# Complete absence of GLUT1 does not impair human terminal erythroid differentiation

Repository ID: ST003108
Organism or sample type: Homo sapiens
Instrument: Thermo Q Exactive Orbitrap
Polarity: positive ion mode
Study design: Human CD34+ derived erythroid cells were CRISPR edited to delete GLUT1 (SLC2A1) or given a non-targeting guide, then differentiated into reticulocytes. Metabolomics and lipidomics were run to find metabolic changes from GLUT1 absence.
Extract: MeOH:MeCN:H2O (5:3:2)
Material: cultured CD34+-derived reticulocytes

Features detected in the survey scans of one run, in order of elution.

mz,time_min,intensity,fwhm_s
137.0596,0.47,8.3e3,7
173.1171,0.47,8.1e3,2
146.9804,0.47,7.1e3,4
156.9907,0.48,8.6e3,3
207.9851,0.48,8.3e3,9
86.5063,0.49,1.0e4,3
130.0170,0.49,9.7e3,9
194.9402,0.50,1.1e4,5
293.1186,0.52,1.2e5,3
102.6168,0.52,9.4e4,2
221.1535,0.52,1.1e4,4
289.2009,0.52,9.9e3,3
302.1394,0.53,2.4e4,2
267.1426,0.53,1.5e4,2
71.5755,0.53,1.6e5,3
303.1474,0.53,1.5e5,2
102.6173,0.53,1.5e5,2
256.1341,0.53,6.7e4,2
90.0090,0.53,6.2e4,4
88.5097,0.53,4.9e4,4
80.0886,0.53,4.9e4,3
130.1357,0.53,4.7e4,5
287.1750,0.53,3.4e4,2
128.5710,0.53,2.6e4,1
351.0769,0.53,1.5e4,2
141.1385,0.54,1.6e5,4
186.1963,0.54,1.1e5,3
70.0660,0.54,1.1e5,4
307.6527,0.54,8.8e4,3
205.4377,0.54,3.8e4,3
202.2277,0.54,3.0e4,2
273.3008,0.54,1.8e4,2
94.5457,0.54,8.9e4,1
75.0925,0.54,7.3e4,4
261.1688,0.54,6.1e4,2
162.4408,0.54,3.4e4,2
271.1974,0.55,2.3e5,2
90.5076,0.55,2.0e5,3
214.1398,0.55,7.7e4,2
78.0815,0.55,7.4e4,3
295.1182,0.55,6.6e4,4
91.5430,0.55,3.4e4,2
86.0790,0.55,3.2e4,2
291.6397,0.55,2.1e4,1
263.1462,0.56,2.2e5,3
115.9644,0.56,2.1e5,5
124.0245,0.56,2.1e5,2
149.5972,0.56,1.9e5,2
86.9934,0.56,1.8e5,2
101.0256,0.56,1.7e5,2
172.1806,0.56,1.6e5,3
142.0349,0.56,1.6e5,2
141.0063,0.56,1.4e5,1
123.0792,0.56,1.4e5,2
144.9568,0.56,1.4e5,2
117.9907,0.56,1.3e5,2
255.9386,0.56,1.1e5,2
265.0151,0.56,1.1e5,1
124.0413,0.56,1.1e5,2
243.6496,0.56,1.0e5,3
91.0065,0.56,9.9e4,2
159.0138,0.56,9.1e4,2
268.9476,0.56,9.1e4,1
147.1622,0.56,8.5e4,4
116.9622,0.56,7.4e4,2
188.1154,0.56,7.3e4,3
75.0330,0.56,7.3e4,2
118.0351,0.56,7.2e4,2
385.1775,0.56,6.5e4,2
296.1167,0.56,6.2e4,1
89.5455,0.56,6.2e4,1
81.5213,0.56,6.2e4,3
232.9226,0.56,5.9e4,2
329.0953,0.56,5.9e4,3
244.9465,0.56,5.9e4,2
343.1442,0.56,5.9e4,1
89.1079,0.56,5.7e4,3
65.0739,0.56,5.6e4,3
165.0508,0.56,5.5e4,2
143.0036,0.56,5.2e4,2
98.0969,0.56,5.1e4,4
136.0243,0.56,5.0e4,1
286.9579,0.56,5.0e4,2
117.9700,0.56,4.9e4,1
231.9706,0.56,4.8e4,1
66.0197,0.56,4.8e4,2
94.5921,0.56,4.8e4,2
179.9904,0.56,4.8e4,2
185.9834,0.56,4.6e4,2
80.5404,0.56,4.6e4,2
227.9442,0.56,4.4e4,1
234.1809,0.56,4.1e4,2
162.9673,0.56,4.0e4,1
246.1192,0.56,3.9e4,1
188.2119,0.56,3.8e4,3
297.1149,0.56,3.8e4,4
126.0220,0.56,3.7e4,1
88.5038,0.56,3.6e4,1
119.9878,0.56,3.6e4,1
88.9909,0.56,3.5e4,1
172.0453,0.56,3.5e4,1
214.9123,0.56,3.5e4,2
221.9303,0.56,3.4e4,1
127.0964,0.56,3.2e4,2
263.6484,0.56,3.1e4,2
161.0293,0.56,3.1e4,1
240.9522,0.56,2.8e4,1
305.1477,0.56,2.3e5,1
94.5461,0.56,2.0e5,2
68.9830,0.56,1.9e5,2
71.5316,0.56,1.8e5,2
158.1651,0.56,1.6e5,3
139.0977,0.56,1.5e5,2
218.9834,0.56,1.4e5,2
94.5473,0.56,1.1e5,2
91.5053,0.56,8.6e4,4
127.1231,0.56,7.4e4,4
80.0351,0.56,6.8e4,2
91.0147,0.56,6.5e4,2
229.0986,0.56,5.9e4,1
259.1423,0.56,5.6e4,1
221.1241,0.56,5.2e4,2
184.9602,0.56,4.5e4,2
117.1389,0.56,4.4e4,2
86.0971,0.56,4.0e4,3
183.1490,0.56,4.0e4,2
65.0120,0.56,3.8e4,2
115.1232,0.56,3.5e4,2
150.0990,0.56,3.2e4,2
174.1599,0.56,3.0e4,2
263.9464,0.56,3.0e4,1
87.9941,0.56,2.7e4,1
103.1234,0.56,2.3e4,2
187.6233,0.56,2.2e4,2
116.0709,0.57,1.8e5,2
250.9495,0.57,1.4e5,1
265.1443,0.57,1.1e5,1
268.9600,0.57,1.1e5,1
339.1847,0.57,5.6e4,1
115.0868,0.57,4.6e4,1
188.1755,0.57,4.6e4,2
79.4986,0.57,2.9e4,2
140.0681,0.57,1.4e5,3
133.0971,0.57,1.3e5,2
168.1469,0.57,1.1e5,2
117.1025,0.57,4.9e4,3
544.8932,0.58,2.4e5,2
612.8804,0.58,2.1e5,1
680.8677,0.58,2.0e5,1
304.8924,0.58,1.9e5,2
356.9051,0.58,1.7e5,2
560.8673,0.58,1.5e5,2
628.8544,0.58,1.4e5,1
492.8798,0.58,1.3e5,2
440.8670,0.58,1.3e5,2
177.0609,0.58,1.2e5,2
169.0946,0.58,1.0e5,2
206.9543,0.58,8.1e4,1
270.9772,0.58,6.9e4,2
372.8796,0.58,6.7e4,1
236.9056,0.58,6.4e4,2
198.1962,0.58,4.1e4,4
231.2178,0.58,3.5e4,4
135.0028,0.58,1.1e5,2
828.8054,0.59,2.4e5,1
736.8091,0.59,2.3e5,1
974.8116,0.59,1.8e5,1
896.7914,0.59,1.7e5,1
820.8159,0.59,1.6e5,1
298.1869,0.59,1.4e5,3
156.0420,0.59,1.2e5,3
200.0404,0.59,7.9e4,2
766.7602,0.60,2.2e5,1
902.7339,0.60,2.2e5,1
290.8467,0.60,2.1e5,1
752.7847,0.60,1.8e5,1
548.8226,0.60,1.5e5,2
684.7974,0.60,1.5e5,1
888.7581,0.60,1.2e5,1
160.9681,0.60,1.1e5,1
784.7777,0.60,1.1e5,1
195.0796,0.60,1.0e5,3
301.1406,0.60,8.0e4,2
586.9673,0.60,2.0e5,1
459.9413,0.60,6.9e4,1
150.0137,0.61,2.0e5,3
229.1545,0.61,1.7e5,4
113.1077,0.61,9.4e4,2
413.2655,0.61,8.4e4,3
124.0961,0.61,6.2e4,3
659.0664,0.61,2.2e5,1
675.0408,0.61,2.0e5,1
192.9985,0.61,2.0e5,2
206.0553,0.61,1.8e5,1
149.9928,0.61,1.7e5,2
122.0715,0.61,1.7e5,1
451.1206,0.61,1.5e5,1
677.0377,0.61,1.3e5,1
165.9876,0.61,1.0e5,3
215.9644,0.61,8.5e4,3
